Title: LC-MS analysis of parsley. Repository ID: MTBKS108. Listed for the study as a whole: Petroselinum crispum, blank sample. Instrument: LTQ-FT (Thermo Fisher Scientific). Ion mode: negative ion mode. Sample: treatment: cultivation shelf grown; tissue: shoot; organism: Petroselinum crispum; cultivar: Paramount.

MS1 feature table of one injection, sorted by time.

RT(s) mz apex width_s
2516 417.1771 1.1e5 22
2516 667.1888 1.1e5 17
2516 769.2211 1.1e5 20
2516 589.1783 1.1e5 22
2516 419.1928 1.0e5 22
2516 1069.3810 4.6e4 15
2516 757.2574 4.1e4 34
2516 1035.2655 3.8e4 13
2516 857.2744 3.4e4 22
2516 1015.3708 3.2e4 13
2516 614.1854 3.1e4 7
2519 861.2842 8.4e4 17
2519 441.1983 4.4e4 17
2519 837.3420 4.2e4 28
2519 861.2113 3.3e4 15
2519 731.2783 3.2e4 19
2519 889.3741 3.2e4 17
2519 909.3276 2.8e4 15
2519 613.2150 2.6e4 17
2519 614.1939 2.2e4 7
2519 709.1632 2.2e4 13
2521 923.3205 7.8e4 15
2521 829.2788 4.3e4 14
2521 471.2089 3.1e4 17
2521 755.2777 2.8e4 17
2521 427.1978 2.8e4 25
2521 871.2524 2.6e4 22
2521 725.2309 2.3e4 10
2523 883.2886 9.5e4 14
2523 473.2033 4.4e4 21
2523 933.2314 3.7e4 12
2523 581.1882 3.3e4 16
2523 1009.2845 2.8e4 13
2525 500.1778 1.1e5 14
2525 367.1035 9.2e4 28
2525 643.2247 8.2e4 16
2525 471.1877 6.4e4 21
2525 719.2775 5.6e4 19
2525 866.2730 4.3e4 12
2525 859.3613 3.7e4 14
